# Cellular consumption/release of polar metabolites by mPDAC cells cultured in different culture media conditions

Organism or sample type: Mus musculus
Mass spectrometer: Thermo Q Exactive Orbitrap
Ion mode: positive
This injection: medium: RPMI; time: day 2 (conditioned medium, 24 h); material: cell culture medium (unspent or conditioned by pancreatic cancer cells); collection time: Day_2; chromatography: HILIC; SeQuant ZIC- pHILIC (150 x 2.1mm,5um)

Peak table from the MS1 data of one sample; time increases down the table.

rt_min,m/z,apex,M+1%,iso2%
3.51,215.092,3.4e5,-,-
3.51,180.160,3.3e5,-,-
3.51,205.147,2.9e5,-,-
3.51,165.106,2.9e5,-,-
3.51,306.182,2.8e5,-,-
3.51,227.092,2.7e5,-,-
3.51,276.181,2.4e5,-,-
3.51,138.095,2.3e5,-,-
3.51,384.323,2.1e5,-,-
3.51,216.160,1.9e5,-,-
3.51,187.097,1.9e5,-,-
3.51,290.161,1.6e5,-,-
3.51,199.097,1.5e5,-,-
3.51,304.371,1.5e5,-,-
3.51,260.150,1.2e5,-,-
3.51,187.145,9.8e4,-,-
3.51,246.243,9.4e4,-,-
3.51,237.124,9.1e4,-,-
3.51,272.151,7.6e4,-,-
3.53,208.155,6.5e5,-,-
3.53,215.100,5.7e5,43,-
3.53,185.081,5.6e5,-,-
3.53,261.122,5.5e5,-,-
3.53,280.166,5.4e5,-,-
3.53,246.134,5.1e5,-,-
3.53,204.124,5.1e5,-,-
3.53,250.129,4.9e5,-,-
3.53,162.114,4.7e5,-,-
3.53,188.128,4.6e5,-,-
3.53,234.134,3.8e5,-,-
3.53,220.150,3.6e5,-,-
3.53,84.059,3.6e5,-,-
3.53,158.093,3.6e5,-,-
3.53,159.542,3.5e5,-,-
3.53,102.093,3.5e5,-,-
3.53,169.086,3.4e5,-,-
3.53,413.108,3.3e5,-,-
3.53,92.089,2.7e5,-,-
3.53,218.103,2.6e5,-,-
3.53,247.167,2.6e5,-,-
3.53,89.071,2.5e5,-,-
3.53,248.150,2.4e5,-,-
3.53,208.064,2.4e5,-,-
3.53,109.124,2.3e5,-,-
3.53,314.181,2.1e5,-,-
3.53,193.092,2.1e5,-,-
3.53,246.170,2.0e5,-,-
3.53,176.113,2.0e5,-,-
3.53,100.076,1.9e5,-,-
3.53,194.081,1.9e5,-,-
3.53,293.157,1.8e5,-,-
3.53,374.171,1.8e5,-,-
3.53,159.485,1.8e5,-,-
3.53,174.113,1.7e5,-,-
3.53,213.113,1.6e5,-,-
3.53,294.446,1.6e5,-,-
3.53,79.042,1.6e5,-,-
3.53,166.087,1.6e5,-,-
3.53,183.102,1.6e5,-,-
3.53,146.713,1.5e5,-,-
3.53,865.312,1.5e5,-,-
3.53,159.602,1.5e5,-,-
3.53,283.123,1.5e5,-,-
3.53,173.137,1.5e5,-,-
3.53,402.358,1.5e5,-,-
3.53,274.202,1.4e5,-,-
3.53,298.097,1.4e5,-,-
3.53,208.097,1.4e5,-,-
3.53,210.088,1.4e5,-,-
3.53,274.122,1.4e5,-,-
3.53,132.102,1.4e5,-,-
3.53,320.171,1.3e5,-,-
3.53,186.113,1.3e5,-,-
3.53,168.776,1.3e5,-,-
3.53,231.124,1.3e5,-,-
3.53,384.585,1.2e5,-,-
3.53,232.648,1.2e5,-,-
3.53,92.482,1.2e5,-,-
3.53,318.155,1.2e5,-,-
3.53,526.432,1.2e5,-,-
3.53,214.108,1.2e5,-,-
3.53,250.888,1.1e5,-,-
3.53,216.124,1.1e5,-,-
3.53,256.782,1.1e5,-,-
3.53,142.123,1.1e5,-,-
3.53,570.458,1.1e5,-,-
3.53,189.088,1.1e5,-,-
3.53,126.066,1.1e5,-,-
3.53,149.337,1.1e5,-,-
3.53,77.282,1.0e5,-,-
3.53,211.110,1.0e5,-,-
3.53,269.100,1.0e5,-,-
3.53,104.427,9.5e4,-,-
3.53,181.086,8.9e4,-,-
3.53,133.073,8.9e4,-,-
3.53,89.217,8.5e4,-,-
3.53,185.118,8.1e4,-,-
3.53,97.076,8.0e4,-,-
3.55,161.092,6.5e5,-,-
3.55,127.069,3.3e5,-,-
3.55,424.062,3.3e5,-,-
3.55,95.061,3.1e5,-,-
3.55,85.066,3.0e5,-,-
3.55,638.182,3.0e5,-,-
3.55,120.102,3.0e5,-,-
3.55,188.092,3.0e5,-,-
3.55,135.549,2.7e5,-,-
3.55,124.077,1.9e5,-,-
3.55,523.465,1.8e5,-,-
3.55,662.514,1.8e5,-,-
3.55,235.119,1.7e5,-,-
3.55,424.003,1.6e5,-,-
3.55,80.050,1.6e5,-,-
3.55,216.328,1.4e5,-,-
3.55,350.413,1.4e5,-,-
3.55,184.134,1.2e5,-,-
3.55,197.556,1.2e5,-,-
3.55,136.105,1.2e5,-,-
3.55,173.117,1.2e5,-,-
3.55,211.765,1.2e5,-,-
3.55,287.220,1.1e5,-,-
3.55,188.445,1.1e5,-,-
3.55,173.081,1.1e5,-,-
3.55,283.166,1.1e5,-,-
3.55,199.108,1.1e5,-,-
3.55,94.053,9.3e4,-,-
3.55,225.124,9.0e4,-,-
3.55,192.273,8.7e4,-,-
3.55,312.401,8.7e4,-,-
3.55,221.040,8.5e4,-,-
3.55,102.128,8.0e4,-,-
3.55,108.068,7.7e4,-,-
3.55,96.045,6.7e4,-,-
3.57,274.129,3.5e5,-,-
3.57,246.156,3.4e5,-,-
3.57,276.145,2.8e5,-,-
3.57,174.117,2.2e5,-,-
3.57,173.102,2.2e5,-,-
3.57,638.164,2.2e5,-,-
3.57,199.119,1.5e5,-,-
3.57,523.459,1.4e5,-,-
3.57,119.072,1.3e5,-,-
3.57,159.113,1.1e5,-,-
3.57,228.124,1.1e5,-,-
3.57,168.069,9.6e4,-,-
3.57,638.342,7.3e4,-,-
3.59,166.109,2.8e5,-,-
3.59,228.269,1.8e5,-,-
3.59,154.123,1.5e5,-,-
3.59,176.038,1.4e5,-,-
3.61,195.067,1.6e5,-,-
3.61,212.129,7.1e4,-,-
3.63,144.066,1.7e5,-,-
3.63,237.912,1.1e5,-,-
3.63,206.103,9.2e4,-,-
3.63,149.083,7.1e4,-,-
3.63,154.087,7.0e4,-,-
3.63,200.076,6.9e4,-,-
3.63,362.181,5.5e4,-,-
3.63,232.191,4.3e4,-,-
3.65,233.915,4.2e5,14,92
3.65,250.094,3.0e5,-,-
3.65,350.327,9.1e4,-,-
3.65,171.138,6.3e4,-,-
3.65,376.343,5.9e4,-,-
3.65,194.048,5.8e4,-,-
3.65,678.478,5.7e4,-,-
3.65,206.123,5.5e4,-,-
3.65,260.128,5.2e4,-,-
3.65,348.311,4.9e4,-,-
3.65,104.107,4.7e4,-,-
3.65,214.144,4.5e4,-,-
3.65,362.291,4.4e4,-,-
3.67,103.956,2.6e5,-,-
3.67,315.113,2.0e5,-,-
3.67,105.954,1.3e5,-,-
3.67,174.105,9.9e4,-,-
3.67,212.103,9.5e4,-,-
3.67,232.155,8.6e4,-,-
3.67,825.714,8.6e4,-,-
3.69,247.108,2.5e5,19,-
3.69,134.081,1.7e5,-,-
3.69,496.422,5.9e4,-,-
3.69,353.267,5.6e4,-,-
3.69,261.160,5.5e4,-,-
3.69,228.233,4.8e4,-,-
3.69,354.286,4.7e4,-,-
3.71,208.109,4.6e4,-,-
3.73,142.123,7.9e4,-,-
3.73,334.311,4.8e4,-,-
3.75,399.028,6.5e4,-,-
3.75,213.160,4.7e4,-,-
3.75,144.989,4.4e4,-,-
3.77,146.102,1.7e5,-,-
3.77,170.118,1.6e5,-,-
3.77,220.064,1.1e5,-,-
3.77,342.172,5.0e4,-,-
3.77,147.094,4.6e4,-,-
3.77,104.074,4.3e4,-,-
3.77,405.415,4.3e4,-,-
3.79,253.129,5.9e4,-,-
3.81,147.077,1.6e5,-,-
3.81,151.053,8.8e4,-,-
3.83,270.155,1.1e5,-,-
3.86,132.075,4.9e4,-,-
3.88,252.110,1.4e5,-,-
3.88,117.066,4.7e4,-,-
3.90,176.038,1.5e5,-,-
3.90,282.192,1.5e5,-,-
3.94,187.112,9.3e4,-,-
3.94,159.086,9.1e4,-,-
3.94,104.067,5.0e4,-,-
3.96,207.107,1.5e5,-,-
3.96,133.107,1.0e5,-,-
3.96,380.088,5.0e4,-,-
3.96,386.327,4.8e4,-,-
3.96,133.064,4.5e4,-,-
3.98,135.115,8.2e4,-,-
3.98,325.228,6.2e4,-,-
3.98,128.072,6.1e4,-,-
3.98,294.207,4.5e4,-,-
4.00,180.124,1.5e5,-,-
4.00,244.168,1.2e5,-,-
4.00,210.080,7.5e4,-,-
4.02,170.099,1.7e5,-,-
4.02,206.103,8.3e4,-,-
4.02,381.298,7.2e4,-,-
4.02,138.055,6.9e4,-,-
4.02,681.483,6.3e4,-,-
4.02,337.140,4.8e4,-,-
4.02,224.092,4.4e4,-,-
4.02,281.114,4.3e4,-,-
4.04,170.104,1.9e5,-,-
4.04,124.076,1.7e5,-,-
4.04,245.068,1.3e5,-,-
4.04,302.148,1.1e5,-,-
4.04,170.113,1.0e5,-,-
4.04,221.142,8.2e4,-,-
4.04,214.100,6.1e4,-,-
4.04,523.469,5.7e4,-,-
4.06,170.093,1.6e5,-,-
4.06,638.186,1.2e5,-,-
4.06,147.086,8.6e4,-,-
4.06,233.093,7.6e4,-,-
4.06,340.349,6.9e4,-,-
4.06,256.176,6.7e4,-,-
4.06,326.197,6.0e4,-,-
4.06,248.059,6.0e4,-,-
4.06,865.328,5.7e4,-,-
4.06,129.139,4.8e4,-,-
4.06,89.079,4.8e4,-,-
4.06,184.731,4.6e4,-,-
4.06,246.207,4.5e4,-,-
4.08,290.116,3.5e5,-,-
4.08,247.075,1.5e5,-,-
4.08,194.103,9.1e4,-,-
4.08,553.927,8.4e4,-,-
4.08,654.332,7.7e4,-,-
4.08,662.506,7.5e4,-,-
4.08,346.144,7.0e4,-,-
4.08,405.200,6.9e4,-,-
4.08,753.784,5.9e4,-,-
4.08,350.416,5.7e4,-,-
4.08,290.161,5.2e4,-,-
4.08,301.950,5.0e4,-,-
4.08,133.073,4.5e4,-,-
4.10,160.097,4.3e5,15,16
4.10,171.079,3.9e5,-,-
4.10,195.082,3.3e5,-,-
4.10,273.059,3.1e5,-,-
4.10,347.141,2.2e5,-,-
4.10,377.146,1.6e5,-,-
4.10,335.086,7.4e4,-,-
4.10,169.098,7.4e4,-,-
4.10,197.556,6.5e4,-,-
4.10,245.196,6.2e4,-,-
4.10,424.001,6.0e4,-,-
4.10,164.067,5.6e4,-,-
4.10,272.259,5.0e4,-,-
4.10,216.328,4.9e4,-,-
4.10,240.137,4.8e4,-,-
4.10,92.482,4.8e4,-,-
4.10,168.776,4.7e4,-,-
4.10,411.558,4.6e4,-,-
4.10,211.764,4.6e4,-,-
4.10,158.118,4.5e4,-,-
4.10,469.810,4.5e4,-,-
4.10,192.272,4.4e4,-,-
4.10,264.963,4.4e4,-,-
4.12,193.098,1.8e5,-,-
4.12,159.547,1.3e5,-,-
4.12,352.033,1.3e5,-,-
4.12,258.109,1.0e5,-,-
4.12,322.911,9.7e4,-,-
4.12,390.322,8.4e4,-,-
4.12,262.125,7.4e4,-,-
4.12,159.606,6.7e4,-,-
4.12,523.455,6.1e4,-,-
4.12,294.444,5.8e4,-,-
4.12,159.490,5.5e4,-,-
4.12,586.857,5.4e4,-,-
4.12,512.505,5.4e4,-,-
4.12,162.077,5.3e4,-,-
4.12,250.891,5.1e4,-,-
4.12,536.213,4.7e4,-,-
4.12,384.586,4.6e4,-,-
4.12,604.385,4.4e4,-,-
4.14,242.114,5.2e5,13,-
4.14,186.076,9.6e4,-,-
4.14,279.160,8.5e4,-,-
4.14,152.077,7.4e4,-,-
4.14,865.310,6.6e4,-,-
4.14,130.050,6.3e4,-,-
4.14,126.066,5.0e4,-,-
4.14,162.562,4.7e4,-,-
4.16,121.040,2.3e5,-,-
4.16,137.046,2.2e5,-,-
4.16,170.058,1.6e5,-,-
4.16,283.104,1.5e5,-,-
4.16,119.072,1.3e5,-,-
4.16,170.108,1.1e5,-,-
4.16,170.065,1.1e5,-,-
4.16,151.116,9.7e4,-,-
4.16,163.089,7.0e4,-,-
4.16,174.149,6.2e4,-,-
4.16,229.155,6.1e4,-,-
4.16,401.248,5.5e4,-,-
4.16,305.304,4.6e4,-,-
4.16,269.139,4.3e4,-,-
4.18,170.060,1.4e5,-,-
4.18,192.135,9.7e4,-,-
4.18,232.155,8.0e4,-,-
4.18,205.091,7.8e4,-,-
4.18,258.147,6.1e4,-,-
4.18,211.170,5.5e4,-,-
4.18,235.093,5.0e4,-,-
4.18,326.197,4.8e4,-,-
4.20,353.267,5.3e4,-,-
4.20,386.327,5.1e4,-,-
4.20,233.114,5.0e4,-,-
4.20,330.203,5.0e4,-,-
4.20,399.892,4.4e4,-,-
4.24,136.043,2.1e5,-,-
4.24,214.181,6.0e4,-,-
4.24,316.119,5.4e4,-,-
4.26,150.055,4.3e5,-,-
4.26,328.140,1.7e5,26,-
4.26,241.094,8.6e4,-,-
4.26,388.255,4.9e4,-,-
4.26,120.056,4.5e4,-,-
4.28,165.105,1.4e5,-,-
4.28,176.092,9.2e4,-,-
4.28,240.192,8.1e4,-,-
4.28,216.160,7.7e4,-,-
4.30,238.108,3.7e5,11,-
4.32,124.040,6.2e4,-,-
4.32,201.113,4.8e4,-,-
4.34,271.075,1.8e5,-,-
4.34,245.125,1.0e5,-,-
4.34,168.150,8.2e4,-,-
4.34,218.103,5.0e4,-,-
4.36,247.124,6.1e4,-,-
4.36,219.080,5.0e4,-,-
4.40,226.129,2.0e5,-,-
4.40,209.103,1.7e5,-,-
4.40,146.082,1.5e5,-,-
4.40,77.070,8.2e4,-,-
4.40,203.114,6.2e4,-,-
4.40,226.149,5.1e4,-,-
4.44,167.093,4.6e4,-,-
4.46,281.202,1.2e5,-,-
4.46,237.137,1.0e5,-,-
4.48,206.082,1.1e5,-,-
4.48,386.101,7.4e4,-,-
4.48,465.075,5.1e4,-,-
4.50,387.097,2.3e5,-,-
4.50,130.065,6.0e4,-,-
4.50,145.067,4.6e4,-,-
4.52,130.098,4.8e5,-,-
4.52,219.135,2.0e5,-,-
4.52,268.105,1.5e5,-,-
4.52,163.098,8.2e4,-,-
4.52,145.061,6.4e4,-,-
4.52,590.427,5.8e4,-,-
4.54,282.127,5.9e5,-,-
4.54,278.138,5.3e5,-,-
4.54,177.124,9.4e4,-,-
4.54,70.780,7.4e4,-,-
4.54,281.116,5.5e4,-,-
4.56,323.175,1.2e5,-,-
4.58,172.097,1.5e5,-,-
4.58,328.131,1.1e5,-,-
4.58,402.127,9.2e4,-,-
4.58,281.123,6.9e4,-,-
4.58,243.134,5.2e4,-,-
4.58,246.134,4.5e4,-,-
4.58,494.211,4.4e4,-,-
4.62,183.116,6.9e4,-,-
4.62,156.102,5.4e4,-,-
4.62,136.076,4.9e4,-,-
